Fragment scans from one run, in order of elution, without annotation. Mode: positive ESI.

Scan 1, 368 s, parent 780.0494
(124.9998;1); (184.0732;100); (568.5028;15); (596.4720;2);
(597.4785;2); (669.4442;1); (692.4963;21); (704.5746;6);
(720.4601;2); (721.4648;2); (728.5172;12); (751.5696;73);
(756.5520;1); (778.0537;3); (778.5364;2)

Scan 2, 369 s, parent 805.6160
(125.0000;1); (146.9816;2); (184.0733;79); (502.3296;1);
(520.3368;1); (599.4989;1); (600.5053;4); (621.4848;3);
(622.4863;20); (745.4764;2); (746.4784;24); (782.5670;76);
(787.6093;2); (803.0180;1); (805.6073;100)

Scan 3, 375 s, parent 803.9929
(124.9995;2); (184.0733;82); (185.0751;1); (496.3398;1);
(621.4813;4); (732.5513;100); (745.4764;4); (782.5665;9);
(783.5692;13); (784.5749;4)

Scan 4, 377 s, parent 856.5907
(184.0728;16); (828.5468;2); (832.5823;100); (856.5812;14)

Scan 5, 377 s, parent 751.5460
(125.0000;3); (184.0734;100); (579.5323;11); (699.5771;3);
(717.5880;40)

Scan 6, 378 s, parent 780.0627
(184.0716;11); (327.2887;1); (579.5311;100); (623.4972;3);
(721.4628;1); (751.5413;3); (758.5648;4); (759.5685;5);
(760.5693;3); (764.5204;2); (768.5602;6); (773.5211;3);
(773.5803;3)

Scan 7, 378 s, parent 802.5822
(184.0727;27); (185.0760;1); (579.5311;100); (597.4908;2);
(623.4983;3); (721.4740;3); (751.5451;3); (758.5660;6);
(759.5687;11); (760.5511;2); (760.5771;3); (764.5286;2);
(768.5706;7); (773.5298;3); (773.5721;4); (779.5866;1);
(780.5502;39); (782.5667;28); (783.5699;12); (784.5722;7);
(802.5917;17)

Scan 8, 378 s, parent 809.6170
(184.0728;100); (185.0755;17); (186.0773;8); (579.5317;23);
(622.4848;12); (746.4768;12); (759.5660;4); (780.5505;12);
(782.5646;15); (783.5674;5); (802.5857;8); (804.5443;4);
(805.5505;71); (805.6105;29); (806.5636;40)

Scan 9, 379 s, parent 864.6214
(184.0726;21); (185.0755;5); (186.0760;2); (579.5348;2);
(782.5760;1); (805.5583;6); (805.6168;2); (806.5670;17);
(806.9938;1); (808.5712;2); (809.5800;100); (810.5826;94);
(846.6319;1); (864.6257;3)

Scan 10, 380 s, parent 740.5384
(184.0728;11); (313.2728;9); (599.5001;86); (681.5020;1);
(740.5274;100)

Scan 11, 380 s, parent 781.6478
(124.9996;2); (146.9810;1); (184.0731;100); (313.2723;3);
(576.5065;2); (597.4821;3); (598.4853;6); (599.5009;38);
(621.4825;2); (721.4708;3); (722.4771;7); (740.5302;45);
(745.4706;2); (758.5639;14); (759.5700;4); (780.0683;2)

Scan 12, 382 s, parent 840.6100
(184.0727;36); (478.3262;2); (496.3376;2); (502.3351;1);
(526.3218;2); (599.4953;2); (655.5620;5); (782.5636;100);
(783.5711;1); (788.5947;5); (788.6679;1); (840.6111;13)

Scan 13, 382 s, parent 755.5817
(125.0017;1); (184.0726;72); (185.0758;4); (186.0762;3);
(187.0822;1); (718.2360;3); (720.5489;100)

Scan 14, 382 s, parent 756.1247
(124.9997;2); (184.0726;96); (185.0772;4); (186.0759;3);
(720.5483;100); (734.5565;2); (737.5887;1)

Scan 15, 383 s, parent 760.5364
(86.0977;1); (125.0000;4); (184.0728;100); (184.9599;1);
(185.0757;35); (186.0776;18); (497.3424;1); (758.1384;8);
(758.5645;4)

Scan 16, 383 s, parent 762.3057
(124.9999;3); (184.0733;92); (185.0763;34); (186.0776;21);
(187.0796;3); (759.5698;2); (760.1337;2); (760.5731;100)

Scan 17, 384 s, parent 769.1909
(184.0726;18); (185.0755;5); (186.0776;4); (187.0803;1);
(579.5322;12); (580.5358;35); (597.4813;2); (721.4756;2);
(752.5452;3); (758.5646;14); (759.5727;4); (760.5717;23);
(761.5748;20); (762.5779;100)

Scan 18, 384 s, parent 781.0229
(146.9817;4); (184.0727;29); (185.0761;3); (186.0763;2);
(327.2862;1); (575.5040;4); (576.5082;1); (579.5312;20);
(580.5351;83); (597.4857;14); (598.4836;4); (721.4728;13);
(722.4750;6); (752.5433;3); (758.5646;44); (759.5681;13);
(760.1335;2); (760.5731;30); (761.5751;24); (762.5750;100);
(768.5920;1); (769.5823;12)

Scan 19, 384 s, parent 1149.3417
(184.0723;12); (579.5308;4); (580.5354;16); (597.4830;7);
(598.4852;4); (721.4712;8); (722.4802;4); (758.5651;100);
(759.5695;25); (760.5723;12); (761.5768;6); (762.5779;25);
(769.5734;3); (780.5469;48); (781.5502;46); (781.6181;4);
(782.5646;45); (783.5682;9); (784.5732;4); (785.5743;3);
(786.5828;1); (804.5477;3)

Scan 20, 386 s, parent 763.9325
(184.0727;20); (185.0758;8); (186.0770;7); (187.0805;1);
(579.5317;12); (623.4998;26); (760.5726;4); (761.5748;100)

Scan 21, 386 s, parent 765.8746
(184.0727;9); (185.0779;2); (186.0769;2); (313.2739;2);
(314.2761;1); (354.2763;1); (579.5321;33); (580.5346;54);
(581.5375;3); (623.4993;73); (624.5032;100); (625.5117;22);
(732.5504;2); (758.5727;2); (760.5737;3); (761.5741;66);
(763.5798;41)

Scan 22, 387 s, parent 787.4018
(124.9989;1); (184.0724;44); (185.0759;14); (186.0770;10);
(187.0800;2); (579.5314;15); (580.5336;51); (581.5372;2);
(623.4982;25); (624.5024;96); (625.5119;24); (732.5479;2);
(758.5645;5); (761.5724;24); (763.5797;13); (764.5209;16);
(765.5253;100); (766.5395;20); (782.5630;5)

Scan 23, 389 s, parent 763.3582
(184.0726;44); (185.0759;12); (186.0773;14); (187.0809;5);
(188.0801;1); (754.5302;1); (756.5490;13); (757.5508;77);
(757.6115;20); (758.5647;100); (759.5674;3)

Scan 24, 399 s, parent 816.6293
(184.0730;50); (550.3242;1); (758.5643;41); (796.5811;100);
(808.5801;4)

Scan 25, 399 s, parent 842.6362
(184.0728;24); (758.5657;21); (759.5710;1); (784.5826;100);
(796.5818;10); (808.5798;2); (816.5871;71); (842.6332;22)

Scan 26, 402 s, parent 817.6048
(184.0730;51); (185.0757;2); (758.5637;1); (759.5676;15);
(808.5809;100); (809.5825;2)

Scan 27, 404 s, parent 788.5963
(184.0731;14); (185.0762;5); (186.0777;4); (187.0809;1);
(385.2732;8); (390.2755;3); (605.4907;1); (633.5215;3);
(729.4789;6); (756.5308;1); (758.5622;1); (773.5817;1);
(774.5832;54); (784.5777;1); (785.5899;1); (786.0593;1);
(786.5909;1); (788.5939;100)

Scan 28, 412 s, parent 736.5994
(184.0730;100); (185.0757;25); (186.0772;11); (337.2729;31);
(364.2600;13); (445.3654;3); (559.5056;11); (700.5239;78);
(734.2213;3)

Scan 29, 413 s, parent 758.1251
(124.9998;1); (184.0735;100); (185.0757;2); (744.5862;38);
(756.1362;2)

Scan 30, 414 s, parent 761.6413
(86.0976;2); (124.9999;6); (184.0728;100); (184.8499;3);
(184.8636;3); (184.9600;6); (185.0752;30); (496.3367;2);
(497.3406;3); (505.3453;1); (578.5178;2); (759.1483;16)

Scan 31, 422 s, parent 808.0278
(184.0728;34); (185.0757;2); (603.5309;2); (625.5107;7);
(629.5378;2); (749.5035;8); (770.6010;9); (786.5957;16);
(787.5980;21); (788.6020;9); (798.5975;100)

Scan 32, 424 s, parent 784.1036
(184.0732;100); (185.0761;4); (630.5424;5); (760.5805;3);
(768.5706;2); (771.6077;84); (782.5599;3)

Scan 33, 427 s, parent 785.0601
(124.9995;2); (184.0726;84); (185.0753;6); (603.5311;100);
(744.5530;50); (760.5772;3); (761.5820;3); (782.5629;5)

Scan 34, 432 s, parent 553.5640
(252.2674;3); (253.2708;3); (264.2680;41); (265.2715;38);
(282.2782;5); (283.2815;5); (505.5133;3); (517.5144;9);
(534.5210;6); (535.5242;100)

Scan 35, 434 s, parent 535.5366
(252.2674;8); (253.2714;8); (264.2672;100); (265.2710;97);
(270.2787;3); (282.2772;12); (283.2812;13); (505.5187;5);
(517.5156;14); (533.8076;2)

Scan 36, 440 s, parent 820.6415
(184.0734;81); (770.5977;5); (774.5298;3); (774.5977;100);
(812.6094;2)

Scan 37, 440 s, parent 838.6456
(184.0735;72); (185.0761;9); (186.0774;3); (774.5967;6);
(820.6182;100); (835.9366;4)

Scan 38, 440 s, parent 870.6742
(184.0730;15); (185.0760;2); (812.6121;26); (820.6140;3);
(838.6229;100)

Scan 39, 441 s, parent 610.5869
(59.0623;11); (224.0565;3); (252.2662;4); (261.2185;3);
(264.2683;32); (279.1137;5); (280.1168;6); (281.1204;6);
(282.1235;4); (311.2598;6); (313.2739;8); (335.2557;5);
(336.1828;7); (337.1834;6); (337.2763;6); (517.4128;3);
(534.5240;32); (573.4824;29); (591.4935;4); (608.3195;100);
(608.5234;12); (610.5825;11)

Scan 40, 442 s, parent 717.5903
(175.1488;2); (184.0728;10); (245.2248;2); (261.2209;3);
(263.2326;3); (264.2694;3); (311.2613;2); (335.2560;12);
(337.2720;57); (339.2887;15); (534.5223;9); (573.4852;6);
(575.4968;2); (591.4966;2); (599.5001;100); (608.3193;26);
(608.5204;3); (610.5798;5); (617.5085;54); (632.5174;2);
(634.5373;49); (717.5823;12)

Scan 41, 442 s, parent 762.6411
(124.9996;1); (184.0731;100); (185.0753;3); (186.0771;1);
(759.6320;24); (760.1552;3)

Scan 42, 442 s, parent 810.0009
(184.0732;43); (526.3263;1); (653.5459;9); (762.5968;6);
(794.6021;100)

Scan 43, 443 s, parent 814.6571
(124.9991;2); (184.0731;100); (185.0759;15); (186.0767;5);
(812.0082;4); (812.6106;57)

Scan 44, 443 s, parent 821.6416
(184.0731;35); (185.0760;6); (186.0769;2); (763.5979;2);
(812.6116;2); (813.6182;1); (814.6193;100)

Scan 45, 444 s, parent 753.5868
(203.1783;5); (269.2254;4); (294.3146;4); (295.3174;4);
(307.2984;5); (308.3018;4); (361.2726;91); (362.2761;100);
(392.2908;61); (393.2942;54); (484.2789;7); (485.2829;9);
(611.5361;5); (612.5393;66); (735.5472;9); (751.1462;4)

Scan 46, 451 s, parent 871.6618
(184.0729;23); (812.6111;1); (813.6153;19); (838.6270;100);
(871.6603;6)

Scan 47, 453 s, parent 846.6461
(184.0730;26); (764.6034;2); (788.6125;100); (813.6174;2);
(813.6650;1); (822.6328;85); (846.6434;55)

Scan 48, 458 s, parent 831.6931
(184.0731;36); (762.5959;2); (773.6333;3); (781.6457;1);
(788.6169;1); (799.6638;100); (831.6902;40)

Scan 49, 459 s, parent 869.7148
(184.0727;16); (789.6135;1); (790.6170;10); (799.6613;12);
(811.6027;2); (811.6655;10); (831.6910;14); (848.6489;100);
(869.7177;2)

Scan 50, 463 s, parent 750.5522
(88.1125;2); (184.0726;1); (495.2621;2); (551.3245;3);
(580.5359;10); (607.3874;5); (663.4492;13); (680.4810;1);
(708.5093;6); (721.5025;100); (750.5536;28)

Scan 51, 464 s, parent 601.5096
(123.1184;1); (137.1321;6); (147.1259;2); (505.4684;11);
(601.5116;100)

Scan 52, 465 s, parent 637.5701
(263.2357;2); (264.2405;1); (265.2502;1); (337.2719;32);
(338.2757;16); (339.2880;37); (340.2912;18); (601.5155;80);
(602.5193;100); (619.5259;11); (620.5270;13)

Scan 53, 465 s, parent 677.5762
(59.0628;7); (263.2362;1); (337.2733;15); (338.2756;12);
(339.2882;15); (340.2898;14); (579.5329;2); (600.5901;2);
(601.5139;25); (602.5179;100); (617.1760;3); (619.5244;3);
(620.5298;11); (636.5522;10); (637.5548;33); (677.5757;9)

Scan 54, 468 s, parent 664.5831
(269.2294;1); (287.2415;1); (313.2711;5); (337.2750;1);
(339.2876;11); (361.2749;2); (387.2937;1); (440.2027;1);
(449.3336;2); (495.2638;3); (496.2694;5); (551.3265;2);
(552.3281;6); (607.3783;1); (608.3917;6); (625.5169;7);
(641.5084;100); (643.5289;5); (646.6116;1); (647.5455;1);
(660.5538;13); (664.5831;14)

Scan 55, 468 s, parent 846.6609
(184.0729;19); (339.2882;2); (361.2708;1); (389.3040;18);
(392.2910;8); (496.2701;3); (552.3286;3); (597.4836;4);
(608.3901;4); (625.5141;2); (639.5682;7); (641.5085;27);
(643.5268;2); (660.5554;3); (664.4537;12); (664.5803;8);
(684.6391;1); (721.4724;6); (759.5716;1); (780.5704;100);
(787.5566;2); (788.6109;88)

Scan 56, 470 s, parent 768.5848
(184.0729;24); (189.0156;1); (301.1394;5); (313.2746;1);
(413.2638;100); (413.3929;2); (585.5206;1); (627.5391;2);
(709.5006;4); (768.5818;83)

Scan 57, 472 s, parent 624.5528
(149.0228;100); (167.0329;20); (191.0710;9); (195.0181;2);
(195.0561;2); (207.0635;2); (209.0790;9); (217.0707;1);
(219.0594;1); (237.0640;2); (279.0934;4); (279.1075;2);
(279.1587;10); (327.2874;5); (337.2658;2); (337.2826;1);
(391.2877;23); (436.3415;3); (589.5044;4); (589.5279;3);
(624.5600;2)

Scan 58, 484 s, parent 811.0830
(184.0733;43); (185.0760;1); (264.2701;1); (339.2896;5);
(576.5610;1); (603.5291;11); (607.5581;3); (627.5869;2);
(630.6199;2); (638.5693;5); (748.6166;13); (750.5747;1);
(751.5767;3); (773.6390;19); (781.6605;3); (792.6734;4);
(793.6740;1); (799.6630;100)

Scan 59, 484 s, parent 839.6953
(184.0734;7); (652.5966;16); (748.6130;1); (776.5891;27);
(799.6619;7); (810.6465;1); (811.6043;2); (811.6606;2);
(835.5894;1); (835.6628;100); (839.6942;21)

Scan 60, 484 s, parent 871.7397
(184.0727;35); (652.5977;8); (776.5888;15); (790.6201;2);
(795.6727;1); (799.6647;5); (810.6437;2); (811.6544;3);
(812.5571;1); (813.6075;1); (813.6797;100); (835.6603;61);
(839.6935;33); (848.6470;80); (871.7332;15)

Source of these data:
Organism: Homo sapiens
Material: plasma
Study: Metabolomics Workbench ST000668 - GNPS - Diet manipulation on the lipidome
